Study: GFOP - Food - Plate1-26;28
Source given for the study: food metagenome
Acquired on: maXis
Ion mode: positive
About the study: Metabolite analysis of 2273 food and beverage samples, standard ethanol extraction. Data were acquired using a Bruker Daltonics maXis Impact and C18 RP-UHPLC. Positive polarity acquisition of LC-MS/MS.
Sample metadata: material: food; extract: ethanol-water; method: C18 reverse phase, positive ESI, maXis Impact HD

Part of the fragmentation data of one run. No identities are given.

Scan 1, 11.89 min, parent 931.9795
m/z, Rel. Int.
133.086, 149
177.111, 81
245.228, 138
263.236, 290
307.263, 999
308.266, 257
663.374, 89
816.495, 129
816.995, 127
931.981, 541

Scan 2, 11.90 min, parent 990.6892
m/z, Rel. Int.
133.086, 99
245.227, 97
263.236, 262
281.252, 75
307.264, 999
308.266, 248
309.276, 120
729.398, 68
729.903, 68
990.684, 487

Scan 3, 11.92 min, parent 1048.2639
m/z, Rel. Int.
133.084, 138
263.238, 182
307.262, 999
308.267, 282
309.275, 124
921.522, 175
1044.388, 105
1044.729, 188
1045.062, 161
1048.263, 998

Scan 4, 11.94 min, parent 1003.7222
m/z, Rel. Int.
133.087, 162
263.238, 203
307.264, 999
308.267, 220
309.275, 119
1000.033, 276
1000.360, 351
1000.704, 211
1001.035, 132
1003.734, 579

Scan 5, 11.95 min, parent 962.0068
m/z, Rel. Int.
133.085, 86
177.110, 71
245.225, 191
263.236, 260
307.264, 999
308.266, 230
861.020, 91
959.708, 88
960.215, 85
962.004, 384

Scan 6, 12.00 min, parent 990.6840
m/z, Rel. Int.
133.088, 118
245.226, 166
246.229, 96
263.237, 371
307.263, 999
308.267, 280
309.280, 161
310.289, 89
987.019, 91
990.690, 597

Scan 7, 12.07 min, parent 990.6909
m/z, Rel. Int.
133.087, 82
177.111, 112
245.226, 77
263.236, 356
264.241, 87
281.247, 83
307.263, 999
308.267, 324
309.275, 126
990.684, 453

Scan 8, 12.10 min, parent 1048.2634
m/z, Rel. Int.
133.085, 97
245.224, 78
263.237, 180
307.263, 826
308.267, 110
921.531, 125
1044.392, 133
1044.728, 123
1045.073, 86
1048.265, 999

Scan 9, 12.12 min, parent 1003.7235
m/z, Rel. Int.
245.226, 152
263.235, 241
307.263, 999
308.267, 163
999.691, 139
1000.029, 275
1000.368, 193
1000.699, 274
1001.033, 234
1003.731, 481

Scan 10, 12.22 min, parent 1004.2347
m/z, Rel. Int.
245.223, 137
263.238, 355
307.264, 999
308.266, 217
833.474, 122
1000.024, 131
1000.365, 105
1000.698, 199
1001.042, 130
1004.232, 837

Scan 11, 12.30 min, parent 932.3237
m/z, Rel. Int.
133.086, 155
245.226, 106
263.237, 239
307.263, 999
308.270, 225
928.887, 142
929.135, 140
929.698, 94
930.713, 494
932.323, 561

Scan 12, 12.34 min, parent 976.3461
m/z, Rel. Int.
245.226, 126
263.240, 296
307.264, 999
308.269, 211
309.275, 127
972.713, 123
973.223, 372
973.701, 142
974.736, 551
976.344, 592

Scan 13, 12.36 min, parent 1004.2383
m/z, Rel. Int.
245.227, 93
263.235, 164
307.263, 999
308.266, 260
309.277, 111
833.472, 163
834.475, 88
1000.365, 151
1000.700, 176
1004.236, 867

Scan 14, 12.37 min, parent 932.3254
m/z, Rel. Int.
245.228, 144
263.236, 179
307.262, 999
308.265, 266
663.880, 93
685.384, 131
816.491, 100
929.174, 97
930.711, 479
932.320, 671

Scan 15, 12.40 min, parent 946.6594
m/z, Rel. Int.
133.086, 97
245.228, 182
263.240, 182
307.262, 999
308.266, 239
309.275, 150
707.891, 161
838.499, 114
839.006, 88
946.661, 579

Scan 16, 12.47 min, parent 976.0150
m/z, Rel. Int.
133.087, 155
263.237, 233
307.264, 999
308.266, 136
972.025, 91
972.712, 193
973.219, 244
973.711, 194
974.218, 112
976.007, 327

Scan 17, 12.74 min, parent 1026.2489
m/z, Rel. Int.
133.090, 52
263.237, 115
307.263, 448
308.270, 137
592.884, 98
877.513, 149
878.504, 71
1024.050, 68
1024.721, 56
1026.249, 999

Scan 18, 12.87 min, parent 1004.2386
m/z, Rel. Int.
109.101, 56
245.231, 73
263.235, 73
307.263, 540
308.272, 120
309.272, 58
833.463, 147
834.474, 68
1001.031, 77
1004.237, 999

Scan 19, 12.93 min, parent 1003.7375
m/z, Rel. Int.
133.086, 162
263.234, 220
307.264, 946
308.271, 181
999.680, 133
1000.021, 161
1000.368, 139
1000.718, 129
1001.041, 130
1003.732, 999

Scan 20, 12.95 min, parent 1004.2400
m/z, Rel. Int.
89.061, 73
133.087, 105
263.237, 98
307.263, 772
308.268, 129
309.278, 82
571.369, 69
833.471, 199
1000.371, 68
1004.239, 999

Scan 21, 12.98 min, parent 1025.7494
m/z, Rel. Int.
133.087, 180
263.238, 217
307.265, 960
308.267, 288
309.278, 89
592.382, 84
877.494, 133
1023.379, 130
1023.709, 126
1025.747, 999

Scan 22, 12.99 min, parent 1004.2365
m/z, Rel. Int.
133.086, 124
144.079, 87
245.225, 85
263.238, 221
307.263, 731
308.266, 169
833.463, 173
1000.377, 94
1000.688, 123
1004.238, 999

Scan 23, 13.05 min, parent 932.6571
m/z, Rel. Int.
133.088, 142
245.223, 160
263.238, 250
307.265, 999
308.265, 281
685.378, 168
817.001, 84
930.714, 633
930.992, 109
932.652, 446

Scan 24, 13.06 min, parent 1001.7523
m/z, Rel. Int.
133.086, 129
188.104, 104
245.227, 123
263.239, 297
307.262, 999
308.267, 228
833.473, 252
999.355, 140
999.699, 129
1000.029, 173

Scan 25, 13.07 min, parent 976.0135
m/z, Rel. Int.
133.085, 108
245.227, 172
263.238, 370
307.263, 999
308.265, 189
972.716, 150
973.218, 200
973.718, 201
974.226, 90
976.012, 499

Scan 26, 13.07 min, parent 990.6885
m/z, Rel. Int.
133.086, 168
177.111, 66
245.227, 149
263.236, 211
307.262, 999
308.267, 177
309.278, 102
751.919, 61
904.553, 63
990.685, 478

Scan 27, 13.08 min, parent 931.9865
m/z, Rel. Int.
133.089, 173
245.226, 110
263.238, 276
307.263, 999
308.267, 195
663.370, 116
685.380, 157
685.877, 81
816.995, 123
931.985, 673

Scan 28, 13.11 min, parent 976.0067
m/z, Rel. Int.
133.085, 180
245.226, 190
263.237, 266
307.263, 999
308.267, 218
309.277, 115
972.713, 146
973.210, 118
973.721, 122
976.011, 714

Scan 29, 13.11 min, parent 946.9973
m/z, Rel. Int.
133.086, 105
245.227, 180
263.238, 260
307.265, 999
308.264, 171
707.395, 91
707.898, 71
838.506, 106
839.011, 100
946.992, 698

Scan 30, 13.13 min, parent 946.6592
m/z, Rel. Int.
133.088, 111
245.226, 175
263.237, 358
307.263, 999
308.267, 207
309.277, 119
685.375, 103
707.895, 115
838.507, 105
946.662, 909

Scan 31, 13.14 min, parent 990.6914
m/z, Rel. Int.
89.059, 108
133.084, 158
177.112, 98
245.225, 152
263.237, 278
307.263, 999
308.268, 175
309.275, 132
904.564, 81
990.682, 802

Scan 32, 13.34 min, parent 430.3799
m/z, Rel. Int.
137.095, 72
164.083, 219
165.091, 999
166.095, 125
177.090, 46
205.122, 108
430.382, 288

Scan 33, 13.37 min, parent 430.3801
m/z, Rel. Int.
136.090, 55
164.084, 275
165.091, 999
166.093, 124
177.090, 45
205.121, 62
430.381, 271

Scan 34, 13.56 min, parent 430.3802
m/z, Rel. Int.
137.098, 56
164.083, 178
165.091, 999
166.094, 137
430.378, 132

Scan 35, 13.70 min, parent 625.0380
m/z, Rel. Int.
540.006, 107
622.029, 999
623.032, 168

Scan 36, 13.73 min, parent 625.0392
m/z, Rel. Int.
540.006, 100
622.029, 999
623.032, 175
